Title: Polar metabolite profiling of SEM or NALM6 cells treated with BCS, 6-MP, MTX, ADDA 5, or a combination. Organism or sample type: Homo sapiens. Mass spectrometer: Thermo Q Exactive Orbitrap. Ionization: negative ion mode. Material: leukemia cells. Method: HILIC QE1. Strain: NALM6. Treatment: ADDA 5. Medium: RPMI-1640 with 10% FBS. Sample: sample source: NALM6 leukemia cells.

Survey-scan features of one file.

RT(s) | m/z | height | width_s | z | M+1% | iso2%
8 | 88.004 | 7.8e5 | 9 | - | - | -
9 | 73.017 | 3.6e6 | 4 | - | - | -
18 | 73.017 | 4.2e6 | 13 | - | - | -
24 | 76.988 | 3.2e6 | 30 | - | - | -
26 | 106.996 | 1.1e6 | 114 | - | - | -
26 | 105.019 | 9.3e5 | 25 | - | - | -
36 | 88.004 | 8.9e5 | 166 | - | - | -
38 | 76.988 | 3.1e6 | 43 | - | - | -
38 | 169.992 | 2.5e6 | 37 | - | - | -
57 | 138.020 | 3.0e6 | 24 | - | - | -
57 | 128.035 | 1.6e6 | 189 | - | - | -
62 | 94.981 | 4.2e6 | 56 | - | - | -
68 | 138.020 | 2.9e6 | 8 | - | - | -
68 | 169.992 | 2.6e6 | 53 | - | - | -
81 | 73.017 | 3.5e6 | 39 | - | - | -
81 | 99.020 | 4.9e5 | 107 | - | - | -
81 | 110.025 | 4.4e5 | 109 | - | - | -
88 | 85.004 | 2.0e6 | 111 | - | - | -
88 | 172.958 | 9.2e5 | 85 | - | - | -
88 | 154.948 | 4.3e5 | 83 | - | - | -
104 | 122.036 | 5.2e5 | 47 | - | - | -
104 | 111.020 | 5.2e5 | 106 | - | - | -
106 | 410.997 | 5.2e5 | 6 | - | - | -
112 | 311.169 | 6.5e6 | 6 | 1 | 16 | -
112 | 654.304 | 5.2e6 | 3 | 1 | 35 | 5
112 | 484.307 | 4.7e6 | 3 | 1 | 22 | -
112 | 339.200 | 3.5e6 | 6 | 1 | 20 | 5
112 | 788.547 | 3.5e6 | 8 | 1 | 48 | -
112 | 265.148 | 3.3e6 | 6 | 1 | 13 | -
112 | 766.541 | 2.4e6 | 6 | 1 | 47 | -
112 | 80.965 | 2.3e6 | 81 | - | - | -
112 | 883.537 | 1.7e6 | 8 | 1 | 55 | -
112 | 747.520 | 1.5e6 | 8 | - | - | -
112 | 834.530 | 1.4e6 | 8 | - | - | -
112 | 786.531 | 1.2e6 | 6 | - | - | -
112 | 534.303 | 1.1e6 | 4 | 1 | 20 | -
112 | 812.547 | 1.1e6 | 8 | 1 | 40 | -
112 | 863.566 | 9.7e5 | 10 | - | - | -
112 | 434.309 | 9.6e5 | 3 | 1 | 23 | -
112 | 626.272 | 9.4e5 | 3 | 1 | 23 | -
112 | 312.291 | 8.7e5 | 3 | 1 | 21 | -
112 | 761.518 | 8.4e5 | 6 | - | - | -
112 | 773.536 | 8.0e5 | 10 | - | - | -
112 | 284.260 | 8.0e5 | 4 | - | - | -
112 | 482.256 | 7.8e5 | 6 | - | - | -
112 | 448.138 | 6.8e5 | 6 | - | - | -
112 | 473.284 | 6.5e5 | 3 | 1 | 25 | -
112 | 95.980 | 6.0e5 | 5 | - | - | -
112 | 819.521 | 5.9e5 | 10 | - | - | -
112 | 456.274 | 5.8e5 | 4 | - | - | -
112 | 378.968 | 5.8e5 | 5 | - | - | -
112 | 857.520 | 5.6e5 | 6 | - | - | -
112 | 738.510 | 5.4e5 | 5 | - | - | -
112 | 833.520 | 4.2e5 | 8 | - | - | -
112 | 489.278 | 4.1e5 | 4 | - | - | -
114 | 248.582 | 5.7e5 | 12 | - | - | -
115 | 394.007 | 5.2e6 | 3 | 1 | 9 | -
115 | 410.002 | 5.1e6 | 3 | - | - | -
115 | 335.010 | 4.8e6 | 6 | - | - | -
115 | 279.160 | 4.1e6 | 3 | 1 | 14 | -
115 | 352.972 | 3.8e6 | 8 | - | - | -
115 | 281.249 | 2.9e6 | 11 | - | - | -
115 | 297.153 | 2.6e6 | 5 | - | - | -
115 | 226.030 | 2.1e6 | 6 | - | - | -
115 | 122.991 | 1.7e6 | 10 | - | - | -
115 | 179.017 | 1.6e6 | 10 | - | - | -
115 | 154.997 | 1.5e6 | 6 | - | - | -
115 | 268.983 | 1.4e6 | 3 | - | - | -
115 | 135.986 | 1.2e6 | 10 | - | - | -
115 | 123.009 | 1.2e6 | 99 | - | - | -
115 | 298.943 | 1.1e6 | 4 | - | - | -
115 | 230.995 | 9.1e5 | 3 | - | - | -
115 | 241.073 | 8.3e5 | 8 | - | - | -
115 | 486.995 | 8.0e5 | 3 | - | - | -
115 | 225.011 | 7.8e5 | 5 | - | - | -
115 | 150.015 | 7.2e5 | 6 | - | - | -
115 | 303.016 | 7.2e5 | 4 | - | - | -
115 | 373.992 | 6.2e5 | 4 | - | - | -
115 | 291.161 | 5.0e5 | 4 | - | - | -
115 | 303.233 | 4.9e5 | 8 | - | - | -
115 | 261.996 | 4.8e5 | 10 | - | - | -
115 | 275.014 | 4.8e5 | 5 | - | - | -
115 | 456.964 | 4.6e5 | 6 | - | - | -
115 | 341.180 | 4.5e5 | 4 | - | - | -
115 | 317.143 | 4.2e5 | 5 | - | - | -
115 | 333.035 | 4.0e5 | 5 | - | - | -
117 | 180.013 | 4.7e6 | 10 | - | - | -
117 | 168.966 | 1.7e6 | 10 | - | - | -
117 | 181.992 | 1.0e6 | 11 | - | - | -
118 | 275.980 | 6.6e6 | 3 | - | - | -
118 | 276.988 | 6.0e6 | 3 | - | - | -
118 | 408.981 | 5.6e6 | 3 | 1 | 22 | 25
118 | 277.181 | 4.6e6 | 3 | 1 | 18 | -
118 | 394.007 | 4.6e6 | 3 | - | - | -
118 | 485.993 | 4.5e6 | 3 | 1 | 16 | -
118 | 391.025 | 4.4e6 | 3 | 1 | 22 | 58
118 | 410.002 | 4.2e6 | 3 | - | - | -
118 | 394.965 | 4.2e6 | 3 | - | - | -
118 | 438.992 | 4.0e6 | 3 | - | - | -
118 | 123.999 | 3.9e6 | 13 | - | - | -
118 | 420.034 | 3.9e6 | 3 | 1 | 17 | -
118 | 260.993 | 3.4e6 | 6 | - | - | -
118 | 224.003 | 3.3e6 | 4 | - | - | -
118 | 447.135 | 3.3e6 | 3 | - | - | -
118 | 259.985 | 3.3e6 | 4 | - | - | -
118 | 212.002 | 3.1e6 | 8 | - | - | -
118 | 154.981 | 2.9e6 | 10 | - | - | -
118 | 227.202 | 2.8e6 | 4 | - | - | -
118 | 248.080 | 2.8e6 | 8 | - | - | -
118 | 199.171 | 2.6e6 | 8 | - | - | -
118 | 185.969 | 2.5e6 | 10 | - | - | -
118 | 682.013 | 2.4e6 | 3 | - | - | -
118 | 193.008 | 2.3e6 | 11 | - | - | -
118 | 395.001 | 2.3e6 | 4 | - | - | -
118 | 388.061 | 2.3e6 | 3 | - | - | -
118 | 349.978 | 2.1e6 | 8 | - | - | -
118 | 94.114 | 1.9e6 | 6 | - | - | -
118 | 168.984 | 1.8e6 | 14 | - | - | -
118 | 341.061 | 1.8e6 | 5 | - | - | -
118 | 484.306 | 1.7e6 | 5 | - | - | -
118 | 94.753 | 1.7e6 | 8 | - | - | -
118 | 239.129 | 1.7e6 | 6 | - | - | -
118 | 269.140 | 1.7e6 | 4 | - | - | -
118 | 110.991 | 1.6e6 | 13 | - | - | -
118 | 698.008 | 1.5e6 | 5 | - | - | -
118 | 363.978 | 1.4e6 | 6 | - | - | -
118 | 94.113 | 1.4e6 | 6 | - | - | -
118 | 410.996 | 1.3e6 | 5 | - | - | -
118 | 458.970 | 1.3e6 | 3 | - | - | -
118 | 229.017 | 1.3e6 | 5 | - | - | -
118 | 229.959 | 1.3e6 | 9 | - | - | -
118 | 503.974 | 1.2e6 | 3 | 1 | 19 | -
118 | 105.751 | 1.2e6 | 10 | - | - | -
118 | 269.213 | 1.2e6 | 3 | - | - | -
118 | 382.997 | 1.2e6 | 6 | - | - | -
118 | 289.981 | 1.2e6 | 5 | - | - | -
118 | 334.002 | 1.2e6 | 4 | - | - | -
118 | 229.976 | 1.2e6 | 4 | - | - | -
118 | 290.991 | 1.2e6 | 4 | - | - | -
118 | 269.249 | 1.2e6 | 3 | - | - | -
118 | 151.981 | 1.2e6 | 11 | - | - | -
118 | 251.096 | 1.1e6 | 8 | - | - | -
118 | 241.218 | 1.1e6 | 10 | - | - | -
118 | 209.155 | 1.1e6 | 8 | - | - | -
118 | 249.150 | 1.1e6 | 3 | - | - | -
118 | 305.019 | 1.0e6 | 4 | - | - | -
118 | 271.228 | 1.0e6 | 6 | - | - | -
118 | 107.991 | 9.9e5 | 8 | - | - | -
118 | 193.160 | 9.8e5 | 6 | - | - | -
118 | 325.167 | 9.6e5 | 5 | - | - | -
118 | 253.218 | 9.4e5 | 6 | - | - | -
118 | 506.979 | 9.2e5 | 6 | - | - | -
118 | 426.988 | 8.9e5 | 5 | - | - | -
118 | 223.134 | 8.8e5 | 6 | - | - | -
118 | 138.986 | 8.7e5 | 19 | - | - | -
118 | 297.244 | 8.6e5 | 3 | - | - | -
118 | 416.948 | 7.7e5 | 3 | - | - | -
118 | 81.046 | 7.5e5 | 24 | - | - | -
118 | 241.181 | 7.3e5 | 8 | - | - | -
118 | 295.155 | 7.2e5 | 6 | - | - | -
118 | 285.208 | 7.1e5 | 4 | - | - | -
118 | 251.483 | 7.0e5 | 4 | - | - | -
118 | 321.002 | 6.9e5 | 6 | - | - | -
118 | 316.011 | 6.9e5 | 3 | - | - | -
118 | 233.057 | 6.9e5 | 3 | - | - | -
118 | 236.105 | 6.9e5 | 6 | - | - | -
118 | 257.239 | 6.5e5 | 3 | - | - | -
118 | 213.186 | 6.4e5 | 6 | - | - | -
118 | 289.024 | 6.3e5 | 9 | - | - | -
118 | 354.102 | 5.8e5 | 6 | - | - | -
118 | 166.054 | 5.8e5 | 10 | - | - | -
118 | 249.186 | 5.7e5 | 5 | - | - | -
118 | 241.145 | 5.6e5 | 8 | - | - | -
118 | 227.997 | 5.5e5 | 7 | - | - | -
118 | 482.756 | 5.5e5 | 5 | - | - | -
118 | 500.279 | 5.3e5 | 8 | - | - | -
118 | 551.958 | 5.3e5 | 8 | - | - | -
118 | 282.252 | 5.3e5 | 11 | - | - | -
118 | 299.260 | 5.1e5 | 4 | - | - | -
118 | 229.987 | 5.1e5 | 3 | - | - | -
118 | 281.176 | 4.8e5 | 4 | - | - | -
118 | 298.157 | 4.5e5 | 3 | - | - | -
118 | 121.030 | 4.5e5 | 19 | - | - | -
118 | 277.975 | 4.3e5 | 5 | - | - | -
118 | 353.975 | 4.2e5 | 10 | - | - | -
118 | 171.988 | 4.0e5 | 6 | - | - | -
118 | 299.187 | 3.9e5 | 5 | - | - | -
118 | 257.212 | 3.9e5 | 6 | - | - | -
120 | 820.572 | 2.8e6 | 6 | 1 | 56 | -
120 | 792.541 | 2.2e6 | 6 | 1 | 40 | -
120 | 763.562 | 1.3e6 | 6 | - | - | -
120 | 846.588 | 1.3e6 | 6 | 1 | 43 | -
120 | 722.514 | 1.1e6 | 6 | - | - | -
120 | 818.558 | 1.0e6 | 6 | 1 | 68 | -
120 | 842.556 | 9.6e5 | 6 | - | - | -
120 | 185.155 | 9.4e5 | 8 | - | - | -
120 | 760.516 | 9.2e5 | 6 | - | - | -
120 | 332.975 | 9.1e5 | 6 | - | - | -
120 | 794.555 | 7.7e5 | 6 | - | - | -
120 | 748.527 | 7.5e5 | 6 | - | - | -
